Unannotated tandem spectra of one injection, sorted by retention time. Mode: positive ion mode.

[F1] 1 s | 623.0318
peaks <- data.frame(mz = c(204.9730, 248.9153, 291.9367, 311.9512, 331.9524, 351.9640, 393.9717, 413.9731, 415.9758, 455.9856, 457.9941, 475.9967, 477.9907, 540.0041, 541.0112, 558.0163, 602.0202, 623.0327),
  intensity = c(11, 11, 7, 11, 24, 9, 22, 7, 12, 10, 11, 15, 48, 87, 22, 20, 12, 100))

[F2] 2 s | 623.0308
peaks <- data.frame(mz = c(125.9912, 245.9282, 331.9518, 334.9524, 351.9580, 392.0023, 393.9694, 413.9764, 415.9744, 455.9857, 475.9967, 477.9883, 478.9827, 496.0026, 540.0052, 541.0076, 558.0165, 623.0295),
  intensity = c(7, 6, 11, 7, 10, 6, 19, 13, 8, 11, 17, 23, 6, 7, 62, 11, 17, 100))

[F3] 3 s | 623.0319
peaks <- data.frame(mz = c(125.9928, 269.9395, 274.9297, 287.9503, 289.9395, 331.9528, 351.9583, 393.9679, 413.9762, 415.9684, 455.9875, 475.9910, 477.9897, 540.0055, 541.0107, 558.0167, 559.0223, 623.0314),
  intensity = c(10, 11, 10, 10, 16, 16, 19, 33, 13, 22, 12, 21, 33, 93, 17, 34, 12, 100))

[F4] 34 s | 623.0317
peaks <- data.frame(mz = c(125.9930, 269.9348, 289.9426, 290.9254, 331.9530, 349.9612, 353.9580, 393.9695, 413.9762, 415.9774, 455.9865, 457.9852, 475.9941, 477.9896, 540.0062, 541.0032, 558.0146, 623.0303),
  intensity = c(7, 9, 9, 9, 8, 9, 7, 11, 14, 18, 19, 8, 15, 49, 75, 9, 36, 100))

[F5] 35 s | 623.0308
peaks <- data.frame(mz = c(245.9359, 269.9334, 291.9366, 292.9246, 331.9520, 354.9410, 371.9628, 393.9682, 413.9763, 415.9711, 455.9855, 475.9934, 477.9903, 478.9846, 540.0058, 541.0042, 558.0165, 623.0294),
  intensity = c(7, 6, 9, 10, 23, 6, 6, 38, 17, 12, 12, 13, 39, 8, 100, 11, 17, 85))

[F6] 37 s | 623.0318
peaks <- data.frame(mz = c(147.0079, 289.9368, 290.9292, 331.9548, 351.9602, 373.9636, 393.9714, 413.9764, 415.9743, 433.9821, 455.9853, 457.9823, 475.9954, 477.9896, 540.0069, 541.0071, 558.0130, 623.0333),
  intensity = c(7, 7, 7, 6, 9, 7, 14, 6, 7, 6, 14, 11, 23, 35, 72, 14, 20, 100))

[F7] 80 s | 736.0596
peaks <- data.frame(mz = c(115.0363, 247.0182, 328.9261, 440.7584, 443.9358, 505.8985, 521.9000, 523.4133, 569.7136, 589.9847, 590.9556, 592.7788, 642.5276, 644.0093, 645.0146, 645.1505, 645.7313, 646.0192),
  intensity = c(23, 13, 8, 9, 9, 13, 8, 13, 11, 9, 10, 10, 15, 100, 49, 11, 9, 9))

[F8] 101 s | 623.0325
peaks <- data.frame(mz = c(288.9297, 291.9372, 331.9573, 351.9604, 353.9608, 393.9732, 394.0324, 413.9749, 415.9659, 455.9901, 457.9866, 475.9974, 477.9881, 478.9859, 540.0045, 541.0084, 558.0181, 623.0324),
  intensity = c(7, 6, 11, 8, 6, 21, 6, 16, 8, 21, 6, 28, 50, 12, 66, 8, 14, 100))

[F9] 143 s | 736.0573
peaks <- data.frame(mz = c(115.0361, 116.8738, 117.1103, 418.8077, 451.8114, 480.8480, 503.7685, 515.9638, 550.8465, 551.2852, 570.8154, 612.7394, 612.9756, 644.0085, 644.8229, 645.0122, 656.7449, 662.9030),
  intensity = c(24, 9, 9, 10, 11, 8, 8, 9, 8, 10, 9, 11, 7, 100, 9, 8, 11, 12))

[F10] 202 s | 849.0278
peaks <- data.frame(mz = c(271.0326, 274.0378, 293.0126, 308.9857, 309.1373, 309.9871, 310.9857, 314.9992, 315.0652, 316.9911, 326.0696, 346.0073, 430.0237, 441.1004, 574.9205, 578.9993, 597.0089, 601.9707),
  intensity = c(46, 17, 67, 100, 16, 15, 50, 51, 14, 15, 17, 15, 18, 18, 15, 57, 37, 16))

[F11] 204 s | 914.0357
peaks <- data.frame(mz = c(113.0521, 266.8655, 293.0129, 293.0748, 294.0139, 295.0049, 295.0382, 296.0049, 312.0168, 314.9992, 315.9917, 377.8996, 548.8411, 556.7772, 644.0200, 658.9391, 750.8346, 854.7405),
  intensity = c(9, 6, 100, 8, 19, 9, 9, 8, 9, 8, 7, 7, 7, 9, 17, 7, 9, 7))

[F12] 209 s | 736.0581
peaks <- data.frame(mz = c(115.0365, 291.0673, 426.7282, 462.7566, 474.8031, 478.6616, 518.7710, 528.8573, 544.7649, 562.9910, 567.0073, 574.8682, 584.7620, 622.0174, 644.0115, 644.0769, 645.0104, 646.0137),
  intensity = c(26, 11, 13, 11, 10, 14, 12, 10, 11, 10, 11, 11, 11, 13, 100, 11, 18, 13))

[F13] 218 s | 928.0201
peaks <- data.frame(mz = c(285.0163, 307.0025, 308.0075, 330.9812, 549.9469, 606.9764, 607.5743, 607.9713, 608.9738, 624.9916, 625.9986, 626.9866, 627.9937, 644.0226, 644.9335, 645.9297, 646.9806, 924.0116),
  intensity = c(25, 36, 23, 16, 16, 45, 16, 32, 37, 90, 30, 100, 28, 23, 21, 19, 16, 19))

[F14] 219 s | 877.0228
peaks <- data.frame(mz = c(287.0203, 288.0226, 307.0025, 308.0038, 308.9994, 309.9989, 310.9891, 593.0393, 626.9874),
  intensity = c(2, 4, 100, 11, 35, 3, 3, 3, 2))

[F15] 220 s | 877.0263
peaks <- data.frame(mz = c(186.9839, 266.1260, 275.7718, 307.0024, 308.0049, 309.0013, 309.3264, 310.0000, 325.0118, 326.0161, 328.9875, 330.9772, 359.0026, 415.0287, 446.8559, 527.8297, 597.0942, 644.0152),
  intensity = c(8, 6, 9, 100, 22, 21, 8, 15, 11, 6, 7, 6, 7, 6, 6, 6, 7, 8))

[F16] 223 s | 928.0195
peaks <- data.frame(mz = c(307.0016, 309.0004, 310.9843, 348.0224, 372.8936, 606.9862, 609.9725, 624.9967, 636.9976, 644.0142, 700.8865, 750.8527, 801.9255, 822.8604, 901.7249, 904.7478, 922.9968, 924.0158),
  intensity = c(100, 60, 11, 11, 10, 10, 11, 10, 12, 22, 13, 13, 12, 12, 10, 17, 13, 19))

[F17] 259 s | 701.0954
peaks <- data.frame(mz = c(197.0205, 247.9160, 265.1252, 312.0795, 333.0640, 333.1219, 334.0640, 335.0619, 355.0441, 356.0461, 357.0465, 367.0360, 385.0794, 386.0670, 502.0569, 661.1182, 681.0845, 682.0815),
  intensity = c(2, 4, 2, 3, 36, 2, 9, 6, 100, 17, 5, 3, 2, 2, 2, 3, 3, 3))

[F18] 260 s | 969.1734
peaks <- data.frame(mz = c(311.0776, 312.0833, 313.0773, 333.0628, 350.0910, 355.0493, 382.1901, 513.0708, 514.0784, 658.7817, 658.9784, 659.0985, 660.1008, 660.2905, 661.1080, 678.1161, 769.0789, 824.5668),
  intensity = c(22, 10, 7, 32, 7, 18, 8, 9, 9, 7, 7, 100, 49, 7, 10, 7, 7, 9))

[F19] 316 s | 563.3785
peaks <- data.frame(mz = c(145.9687, 175.0389, 189.0557, 227.1283, 237.1252, 245.0200, 298.8000, 323.1371, 331.8424, 352.7966, 370.1962, 378.9214, 384.9624, 404.0071, 414.0012, 485.2916, 490.7897, 563.3761),
  intensity = c(11, 11, 8, 10, 8, 15, 9, 14, 12, 9, 9, 9, 8, 11, 12, 9, 9, 100))

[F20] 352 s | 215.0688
peaks <- data.frame(mz = c(101.9490, 128.0624, 150.0433, 171.0899, 184.1071, 185.0724, 185.0940, 210.1391, 212.1065, 213.0683),
  intensity = c(43, 30, 20, 24, 100, 18, 38, 20, 92, 32))

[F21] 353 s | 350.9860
peaks <- data.frame(mz = c(155.1235, 175.0912, 184.0650, 212.1032, 258.0786, 268.0963, 276.0865, 286.0999, 294.1029, 298.0725, 314.0848, 319.0916, 323.8802, 328.1013, 328.1477, 333.1724, 334.0919, 342.1145),
  intensity = c(16, 15, 15, 28, 33, 100, 16, 18, 19, 16, 43, 74, 16, 51, 19, 15, 24, 47))

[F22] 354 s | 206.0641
peaks <- data.frame(mz = c(84.9938, 90.9299, 94.0362, 135.0422, 149.0613, 156.0833, 168.0872, 184.1110, 185.1131, 188.0101, 196.1201),
  intensity = c(32, 21, 40, 25, 20, 27, 12, 100, 30, 16, 14))

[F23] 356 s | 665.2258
peaks <- data.frame(mz = c(117.8882, 200.1410, 223.0157, 268.0949, 294.1586, 300.9685, 302.7057, 336.1210, 336.1966, 352.0463, 352.0935, 352.2963, 353.0960, 354.0939, 355.0901, 367.2797, 390.1042, 392.1092),
  intensity = c(4, 3, 3, 5, 3, 3, 3, 13, 5, 3, 100, 4, 32, 9, 4, 3, 3, 3))

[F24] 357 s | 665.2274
peaks <- data.frame(mz = c(149.0129, 205.0386, 264.2681, 268.0951, 282.0798, 336.1207, 337.1264, 342.1290, 352.0942, 352.1491, 353.0947, 354.0901, 424.2114, 448.0211, 462.8600, 498.1405, 532.1456, 623.6973),
  intensity = c(5, 8, 7, 5, 7, 32, 7, 7, 100, 6, 38, 9, 7, 6, 7, 7, 6, 7))

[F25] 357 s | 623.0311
peaks <- data.frame(mz = c(311.9451, 313.1332, 329.9537, 336.1194, 337.1237, 373.9669, 375.9554, 393.9737, 413.9760, 415.9782, 455.9898, 457.9881, 475.9947, 477.9866, 540.0052, 541.0123, 558.0173, 623.0349),
  intensity = c(16, 11, 12, 48, 11, 13, 13, 17, 10, 20, 12, 14, 36, 17, 100, 13, 18, 55))

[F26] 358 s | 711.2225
peaks <- data.frame(mz = c(110.8567, 301.0034, 333.1185, 336.1200, 337.1152, 346.0896, 388.0706, 398.0913, 398.1751, 399.0965, 400.0936, 402.0878, 415.0901, 416.1000, 417.1056, 418.1073, 549.4950, 627.0881),
  intensity = c(5, 5, 5, 16, 5, 4, 8, 100, 5, 25, 7, 7, 4, 78, 29, 9, 6, 5))

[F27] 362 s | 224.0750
peaks <- data.frame(mz = c(82.9834, 86.9261, 88.0920, 91.0551, 98.9765, 113.9631, 122.9796, 131.0016, 141.0655, 153.0485, 164.8710, 177.1756, 179.0631, 184.1144, 207.0533, 208.0583, 209.0257, 212.1061),
  intensity = c(33, 33, 32, 33, 26, 56, 31, 28, 22, 27, 22, 34, 100, 46, 28, 24, 20, 39))

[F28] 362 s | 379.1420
peaks <- data.frame(mz = c(208.9826, 235.0908, 268.0931, 269.0984, 304.9545, 312.2563, 314.0926, 316.0795, 319.1029, 326.0988, 329.0959, 336.1207, 337.1211, 337.1794, 338.1201, 342.1154, 364.0676, 377.0430),
  intensity = c(12, 12, 17, 13, 11, 16, 11, 11, 17, 16, 10, 100, 60, 12, 14, 23, 14, 16))

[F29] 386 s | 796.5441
peaks <- data.frame(mz = c(184.0760, 289.0734, 294.8714, 355.8908, 358.1444, 447.9239, 460.8219, 512.1417, 513.0058, 575.9273, 589.1982, 619.1873, 632.9348, 633.3400, 652.5892, 724.9393, 738.9219, 796.5526),
  intensity = c(16, 16, 17, 16, 16, 14, 15, 13, 13, 19, 15, 15, 12, 14, 12, 17, 15, 100))

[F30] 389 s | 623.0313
peaks <- data.frame(mz = c(125.9913, 331.9453, 351.9729, 373.9602, 393.9699, 395.9709, 413.9740, 415.9699, 416.9662, 455.9854, 475.9889, 477.9875, 538.0081, 540.0054, 541.0071, 542.0069, 558.0122, 623.0292),
  intensity = c(16, 28, 21, 13, 24, 16, 26, 23, 12, 35, 36, 38, 13, 100, 16, 15, 38, 73))

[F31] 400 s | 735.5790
peaks <- data.frame(mz = c(115.0352, 184.0722, 473.2676, 498.2383, 548.2001, 591.5214, 592.5467, 599.5165, 601.1042, 644.0098, 644.9900, 646.1466, 648.4680, 694.9944, 696.4678, 697.0923, 697.7800, 733.0069),
  intensity = c(11, 29, 17, 9, 13, 19, 15, 10, 10, 100, 11, 9, 10, 10, 11, 10, 10, 12))

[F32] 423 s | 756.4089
peaks <- data.frame(mz = c(117.0888, 176.0413, 184.0727, 185.0738, 186.0718, 200.1044, 231.0878, 247.2278, 264.1000, 297.1116, 315.1256, 359.1470, 371.1910, 512.2678, 588.6725, 604.5495, 662.9183, 696.7505),
  intensity = c(11, 16, 100, 13, 10, 13, 12, 15, 10, 11, 13, 10, 10, 11, 15, 11, 10, 11))

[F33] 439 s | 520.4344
peaks <- data.frame(mz = c(97.0577, 115.0394, 167.0657, 172.0353, 240.1066, 242.2830, 243.1286, 243.2885, 244.2830, 301.1410, 339.1937, 340.2195, 413.0469, 417.2227, 446.0665, 517.3193, 517.3917, 518.3371),
  intensity = c(8, 10, 12, 8, 11, 100, 9, 35, 13, 14, 12, 11, 11, 9, 11, 9, 8, 8))

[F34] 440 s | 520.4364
peaks <- data.frame(mz = c(115.9516, 143.0843, 184.0710, 196.8587, 202.1060, 210.1078, 229.9290, 241.2170, 242.2828, 243.2890, 245.0792, 265.2644, 301.1340, 324.2207, 355.0854, 391.0198, 467.0350, 517.3502),
  intensity = c(8, 13, 12, 7, 12, 10, 8, 11, 100, 36, 12, 10, 12, 9, 12, 8, 8, 7))

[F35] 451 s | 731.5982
peaks <- data.frame(mz = c(55.0204, 81.0894, 86.0609, 104.1101, 113.0545, 117.0910, 125.0005, 151.0020, 184.0726, 185.0744, 196.1231, 353.0766, 454.2996, 576.8059, 589.5157, 590.5155, 591.5341, 592.5253),
  intensity = c(13, 10, 10, 9, 9, 8, 11, 9, 100, 10, 9, 8, 8, 8, 8, 10, 17, 8))

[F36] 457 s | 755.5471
peaks <- data.frame(mz = c(88.0435, 98.1063, 134.9984, 184.0726, 184.1111, 185.0772, 187.1418, 215.1658, 244.0984, 269.0658, 407.8559, 425.2601, 473.2414, 494.8096, 529.2925, 614.5468, 618.5449, 696.5247),
  intensity = c(13, 16, 13, 100, 12, 18, 16, 13, 13, 11, 15, 12, 11, 12, 12, 12, 12, 12))

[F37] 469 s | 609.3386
peaks <- data.frame(mz = c(184.0692, 204.0945, 221.0103, 242.2860, 256.0885, 301.1408, 317.2108, 350.2283, 355.0887, 375.9357, 379.0177, 398.8648, 401.2902, 422.2643, 509.0557, 519.5186, 527.7885, 609.3384),
  intensity = c(11, 9, 8, 10, 10, 8, 10, 9, 8, 8, 11, 10, 13, 12, 10, 10, 9, 100))

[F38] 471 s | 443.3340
peaks <- data.frame(mz = c(115.0756, 143.1317, 143.9939, 175.9763, 242.2861, 248.0692, 255.0273, 255.1320, 273.1406, 343.0670, 389.4565, 395.4462, 399.2359, 440.3330, 440.4165, 441.0132, 443.3331),
  intensity = c(11, 12, 8, 8, 8, 8, 7, 7, 8, 10, 4, 4, 5, 4, 6, 5, 100))

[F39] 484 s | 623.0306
peaks <- data.frame(mz = c(331.9564, 333.9500, 334.9494, 351.9562, 371.9630, 393.9659, 413.9810, 415.9748, 455.9876, 475.9931, 477.9857, 494.0142, 540.0066, 541.0173, 558.0214, 558.0817, 602.0208, 623.0308),
  intensity = c(19, 12, 13, 15, 11, 25, 26, 18, 29, 38, 23, 10, 100, 13, 36, 11, 12, 98))

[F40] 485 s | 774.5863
peaks <- data.frame(mz = c(119.0892, 146.9936, 176.8266, 184.0729, 196.0229, 252.2700, 335.2660, 392.9483, 411.3807, 589.7731, 599.0151, 614.6111, 629.5426, 631.5585, 634.5818, 659.5961, 666.4703, 676.6510),
  intensity = c(19, 14, 14, 100, 14, 12, 13, 13, 13, 12, 15, 12, 14, 14, 13, 16, 13, 16))

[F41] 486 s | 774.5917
peaks <- data.frame(mz = c(62.0388, 125.0006, 154.1030, 184.0729, 185.0721, 195.0054, 195.9980, 205.1071, 210.7971, 310.3137, 337.3149, 360.3039, 577.5298, 603.5438, 629.5583, 631.5701, 675.6218, 676.6137),
  intensity = c(19, 12, 11, 100, 16, 13, 13, 16, 13, 13, 12, 13, 13, 12, 14, 15, 13, 18))

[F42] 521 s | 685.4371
peaks <- data.frame(mz = c(82.0804, 125.0026, 184.0742, 282.2741, 330.2796, 464.9532, 547.4641, 548.4857, 549.4911, 563.5021, 575.5015, 576.5033, 577.5204, 578.5210, 579.5266, 605.5581, 646.7978, 685.4296),
  intensity = c(11, 11, 100, 13, 10, 10, 20, 13, 18, 16, 73, 15, 36, 33, 17, 12, 10, 38))

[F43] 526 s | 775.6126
peaks <- data.frame(mz = c(83.0884, 95.0800, 137.1315, 147.9833, 151.1411, 154.8366, 164.0144, 184.0724, 185.0746, 190.1586, 339.2850, 466.4290, 555.4139, 633.5931, 636.5708, 661.6108, 773.6298, 775.6064),
  intensity = c(11, 8, 9, 8, 8, 10, 9, 100, 15, 8, 8, 8, 8, 10, 9, 12, 8, 9))

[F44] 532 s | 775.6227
peaks <- data.frame(mz = c(98.9825, 110.0711, 121.1108, 184.0732, 185.0816, 248.9469, 254.8212, 267.2679, 308.2893, 486.6808, 563.5016, 599.5102, 631.5621, 632.5555, 633.5800, 675.6443, 773.5886, 775.6307),
  intensity = c(10, 7, 9, 100, 8, 7, 8, 8, 9, 8, 7, 8, 12, 8, 10, 7, 11, 7))

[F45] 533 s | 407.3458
peaks <- data.frame(mz = c(118.8421, 123.1164, 125.0028, 149.0276, 184.0733, 185.0771, 186.0856, 209.1093, 226.0333, 237.0978, 247.1719, 262.2491, 264.2671, 265.2726, 265.3164, 266.2854, 269.1378, 405.1761),
  intensity = c(12, 12, 19, 12, 100, 23, 17, 13, 12, 13, 14, 12, 45, 12, 18, 14, 14, 19))

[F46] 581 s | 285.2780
peaks <- data.frame(mz = c(87.9839, 95.0840, 146.0588, 147.0679, 160.0722, 162.0551, 172.0745, 173.0589, 174.0589, 175.0615, 186.0544, 187.0598, 188.0717, 189.0824, 200.1034, 202.0851, 226.0839, 227.1342),
  intensity = c(11, 12, 38, 19, 12, 10, 12, 12, 18, 100, 71, 11, 15, 17, 11, 12, 12, 10))

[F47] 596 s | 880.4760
peaks <- data.frame(mz = c(87.0412, 175.1259, 227.9351, 246.9064, 268.0072, 270.0028, 283.0324, 283.9961, 285.0015, 305.9785, 306.9821, 599.5900, 603.5685, 693.3348, 708.4756, 714.4990, 863.4951, 880.4681),
  intensity = c(12, 10, 10, 10, 10, 10, 9, 10, 14, 100, 23, 10, 10, 12, 10, 11, 10, 25))

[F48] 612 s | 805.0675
peaks <- data.frame(mz = c(115.0736, 117.0911, 157.0984, 175.1325, 177.1573, 184.0723, 185.0771, 186.1238, 229.1491, 233.1741, 244.1641, 255.1578, 291.2227, 299.7272, 349.2495, 478.2975, 801.6667, 802.6323),
  intensity = c(14, 65, 15, 41, 14, 100, 31, 38, 16, 35, 36, 20, 24, 14, 15, 16, 20, 17))

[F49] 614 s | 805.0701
peaks <- data.frame(mz = c(99.0834, 108.0884, 117.0911, 175.1307, 184.0734, 215.1463, 222.1351, 233.1763, 267.0093, 273.1856, 291.2146, 309.2246, 310.2364, 349.2575, 457.2791, 505.3511, 661.6072, 801.6781),
  intensity = c(18, 18, 52, 27, 100, 16, 17, 41, 15, 39, 29, 16, 15, 19, 16, 16, 20, 17))

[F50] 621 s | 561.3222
peaks <- data.frame(mz = c(147.0973, 177.1043, 241.2787, 267.2755, 281.2966, 282.2790, 299.3075, 309.3276, 309.8514, 310.3095, 327.3366, 340.9792, 457.2765, 542.5135, 543.5836, 559.3779, 559.4216, 559.5159),
  intensity = c(7, 9, 7, 9, 12, 100, 24, 24, 7, 98, 22, 7, 7, 7, 7, 24, 20, 29))

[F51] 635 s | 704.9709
peaks <- data.frame(mz = c(99.0807, 145.0910, 157.1247, 159.1364, 175.1153, 184.0723, 185.0751, 185.1133, 203.1284, 233.1793, 387.2280, 563.4993, 564.5011, 565.5657, 591.5295, 605.5507, 606.5486, 702.5877),
  intensity = c(11, 7, 12, 8, 8, 100, 21, 8, 9, 7, 7, 46, 24, 9, 7, 13, 10, 8))

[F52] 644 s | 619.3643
peaks <- data.frame(mz = c(79.0563, 125.9914, 224.2375, 264.2713, 269.9339, 311.9453, 351.9607, 391.9873, 417.3568, 455.9844, 475.9785, 476.9765, 477.9836, 540.0052, 558.0115, 617.4282, 617.5010, 619.3679),
  intensity = c(18, 16, 16, 21, 16, 21, 17, 17, 18, 20, 22, 17, 34, 100, 20, 17, 16, 61))

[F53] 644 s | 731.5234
peaks <- data.frame(mz = c(157.1252, 177.1168, 184.0711, 203.1250, 205.9334, 206.1351, 253.2465, 264.1822, 273.2130, 293.6952, 360.0923, 589.5159, 590.5209, 591.5458, 615.4912, 615.5970, 729.4964, 729.5410),
  intensity = c(19, 13, 100, 12, 15, 34, 11, 16, 17, 12, 14, 45, 27, 23, 39, 13, 17, 12))

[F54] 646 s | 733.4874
peaks <- data.frame(mz = c(97.0636, 117.0932, 157.1215, 177.1201, 184.0730, 206.1388, 215.1600, 251.1818, 487.3195, 589.5132, 591.5312, 592.5037, 592.5424, 600.4413, 615.4921, 616.5000, 722.1219, 731.4974),
  intensity = c(18, 19, 15, 15, 100, 18, 13, 14, 15, 26, 25, 15, 15, 14, 33, 40, 13, 12))

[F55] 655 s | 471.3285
peaks <- data.frame(mz = c(133.0840, 146.1180, 175.1472, 177.1100, 190.0359, 251.2330, 330.1833, 330.8157, 371.3646, 387.1194, 414.2652, 426.2827, 427.2641, 452.3835, 468.2054, 469.3287, 469.3622, 471.3298),
  intensity = c(12, 13, 12, 15, 12, 15, 12, 12, 13, 14, 11, 11, 16, 12, 12, 14, 12, 100))

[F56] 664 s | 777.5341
peaks <- data.frame(mz = c(145.0910, 177.1187, 203.1360, 229.1460, 264.1809, 266.2788, 287.1841, 319.2041, 351.7445, 359.2065, 392.7473, 405.3308, 427.0330, 430.0865, 721.4743, 772.4843, 772.7053, 775.6682),
  intensity = c(37, 38, 42, 48, 46, 36, 37, 39, 40, 36, 36, 36, 44, 37, 100, 36, 37, 37))

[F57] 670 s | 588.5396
peaks <- data.frame(mz = c(137.0527, 177.1310, 205.1272, 239.0917, 261.1690, 262.2508, 311.1163, 327.3067, 429.2959, 435.4464, 437.2029, 462.4289, 493.2288, 585.3073, 585.4276, 586.2599, 586.6291, 588.5444),
  intensity = c(33, 30, 26, 31, 24, 34, 31, 36, 34, 30, 25, 40, 36, 34, 24, 26, 30, 100))

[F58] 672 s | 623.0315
peaks <- data.frame(mz = c(206.9962, 222.8290, 262.2554, 264.2660, 276.2446, 352.9501, 393.9738, 413.9727, 415.9737, 472.7276, 477.9890, 524.2154, 540.0062, 540.0786, 541.0083, 558.0143, 620.3771, 623.0302),
  intensity = c(25, 26, 28, 50, 25, 33, 29, 26, 40, 24, 31, 25, 86, 27, 28, 25, 35, 100))

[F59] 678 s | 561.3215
peaks <- data.frame(mz = c(55.8923, 252.2699, 258.0425, 282.2740, 299.3029, 309.3274, 310.3020, 326.2030, 327.3304, 515.3093, 515.3500, 518.2015, 546.5535, 558.5675, 559.3799, 559.4479, 559.5132, 561.3227),
  intensity = c(15, 14, 13, 23, 13, 13, 16, 14, 13, 28, 13, 12, 19, 12, 71, 19, 86, 100))

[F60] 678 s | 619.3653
peaks <- data.frame(mz = c(133.0996, 207.1332, 245.9356, 262.2521, 262.2941, 280.2631, 331.9559, 352.9533, 412.3161, 413.9730, 455.9949, 457.9693, 477.9878, 540.0005, 542.1151, 558.0070, 616.2431, 619.3656),
  intensity = c(24, 20, 24, 36, 23, 32, 24, 21, 20, 26, 32, 31, 27, 83, 22, 44, 23, 100))

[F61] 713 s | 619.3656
peaks <- data.frame(mz = c(194.1048, 244.1282, 271.0133, 287.9431, 295.2718, 352.9503, 415.9633, 431.8906, 459.2499, 460.0341, 477.9954, 493.0744, 540.0039, 555.5888, 558.0107, 573.3605, 617.3779, 619.3655),
  intensity = c(19, 22, 22, 19, 19, 20, 22, 21, 23, 20, 22, 18, 96, 21, 18, 29, 19, 100))

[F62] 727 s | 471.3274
peaks <- data.frame(mz = c(74.0325, 82.9491, 104.9861, 137.1316, 157.0211, 167.9998, 253.1390, 279.3189, 283.2529, 284.2809, 323.0727, 327.1085, 425.3381, 427.3288, 442.1498, 443.1410, 469.3835, 471.3282),
  intensity = c(12, 10, 10, 11, 14, 18, 11, 11, 14, 12, 11, 10, 11, 10, 12, 14, 11, 100))

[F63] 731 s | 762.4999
peaks <- data.frame(mz = c(104.1042, 120.9667, 167.9828, 184.0733, 185.0744, 186.0753, 192.0002, 224.0058, 329.2228, 332.0712, 441.2380, 443.2381, 603.4859, 693.5447, 715.4456, 758.5137, 760.4940, 762.5037),
  intensity = c(8, 7, 7, 100, 30, 8, 10, 7, 7, 7, 7, 7, 7, 7, 7, 8, 8, 38))

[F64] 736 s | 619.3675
peaks <- data.frame(mz = c(118.1001, 155.1761, 176.0982, 289.9453, 351.9496, 393.9711, 394.9732, 395.9812, 413.9911, 455.9889, 475.9976, 478.0077, 489.3957, 540.0041, 573.3634, 573.4177, 617.3831, 619.3644),
  intensity = c(18, 16, 18, 26, 19, 43, 16, 17, 16, 20, 20, 23, 17, 33, 25, 16, 23, 100))

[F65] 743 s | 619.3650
peaks <- data.frame(mz = c(115.0757, 121.0890, 134.0946, 242.8530, 331.2236, 331.9512, 394.0367, 455.9834, 457.9849, 490.3143, 495.9957, 540.0103, 574.3691, 574.4025, 596.3813, 617.3729, 617.6063, 619.3660),
  intensity = c(18, 20, 16, 17, 17, 20, 17, 30, 18, 20, 18, 35, 18, 17, 24, 18, 25, 100))

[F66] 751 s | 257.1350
peaks <- data.frame(mz = c(120.0696, 130.0639, 143.8487, 146.0612, 147.0675, 150.8336, 174.0560, 175.0632, 176.0662, 176.1032, 186.0538, 188.0711, 188.1048, 198.0963, 200.0934, 202.0820, 225.0689, 248.7463),
  intensity = c(8, 13, 9, 9, 31, 7, 12, 100, 7, 8, 24, 22, 8, 7, 8, 6, 7, 8))

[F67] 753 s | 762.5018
peaks <- data.frame(mz = c(80.9500, 97.1010, 117.0954, 128.1563, 159.0705, 184.0732, 226.9429, 362.9200, 379.2936, 389.2026, 457.3688, 461.1517, 498.3366, 506.2603, 517.5511, 723.4808, 760.5848, 762.4991),
  intensity = c(8, 9, 9, 9, 7, 100, 9, 7, 9, 9, 7, 8, 9, 9, 7, 7, 8, 24))

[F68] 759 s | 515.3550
peaks <- data.frame(mz = c(187.0878, 236.0432, 256.2643, 283.2627, 308.7891, 319.7803, 349.1959, 354.8163, 406.1804, 408.7875, 427.3008, 441.7787, 445.2356, 469.3199, 471.3330, 513.4080, 513.5135, 515.3528),
  intensity = c(14, 17, 16, 22, 11, 13, 14, 18, 12, 12, 12, 11, 12, 13, 12, 12, 13, 100))

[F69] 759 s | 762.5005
peaks <- data.frame(mz = c(115.0780, 124.9430, 151.8266, 152.0839, 164.0276, 184.0723, 185.0717, 226.8801, 273.2037, 312.2254, 391.2760, 439.2212, 625.5466, 700.5913, 727.6306, 760.4979, 760.6141, 762.4993),
  intensity = c(10, 9, 9, 12, 8, 100, 19, 10, 10, 11, 8, 8, 10, 8, 10, 10, 11, 46))

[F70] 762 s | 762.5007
peaks <- data.frame(mz = c(71.9842, 86.0997, 101.0700, 103.9479, 120.9643, 158.9650, 164.0095, 184.0726, 186.0801, 241.0688, 279.1694, 341.3059, 492.3015, 577.5272, 721.1077, 727.5436, 760.5197, 762.5056),
  intensity = c(12, 11, 10, 12, 13, 12, 12, 100, 14, 10, 12, 11, 10, 10, 10, 12, 13, 42))

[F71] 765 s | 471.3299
peaks <- data.frame(mz = c(116.0804, 123.1122, 137.0202, 217.1216, 232.1958, 240.2121, 295.1490, 337.9145, 345.0259, 386.9903, 415.0180, 427.2928, 467.8011, 471.3272),
  intensity = c(10, 15, 8, 11, 8, 10, 11, 6, 10, 9, 7, 7, 10, 100))

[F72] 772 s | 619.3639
peaks <- data.frame(mz = c(101.9271, 242.8436, 293.2321, 327.2271, 334.2440, 393.9758, 415.9728, 416.9510, 455.9833, 490.2922, 519.9907, 539.9962, 573.3427, 574.4833, 583.3700, 616.5762, 617.4028, 619.3556),
  intensity = c(21, 23, 17, 15, 20, 17, 17, 27, 17, 17, 16, 49, 23, 18, 16, 45, 17, 100))

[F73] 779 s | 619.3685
peaks <- data.frame(mz = c(125.9964, 242.2842, 264.2644, 290.2454, 290.9231, 330.0139, 331.9451, 338.3536, 415.9627, 426.1891, 463.3025, 540.0201, 573.3612, 616.2408, 616.5800, 617.0751, 617.5113, 619.3661),
  intensity = c(24, 17, 21, 20, 18, 19, 23, 18, 17, 24, 17, 50, 28, 23, 60, 24, 24, 100))

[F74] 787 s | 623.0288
peaks <- data.frame(mz = c(90.9795, 93.0717, 127.9651, 239.1747, 240.2611, 265.2687, 294.9404, 311.2916, 413.9936, 455.9853, 477.9762, 540.0079, 541.0104, 558.0290, 619.3706, 620.3663, 621.4333, 623.0264),
  intensity = c(29, 25, 24, 26, 25, 24, 24, 32, 39, 46, 29, 100, 40, 24, 36, 57, 27, 38))

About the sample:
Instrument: maXis
Preparation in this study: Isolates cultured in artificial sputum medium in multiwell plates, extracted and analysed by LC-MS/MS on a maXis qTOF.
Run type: pooled QC
Data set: CF Strains ASM Media
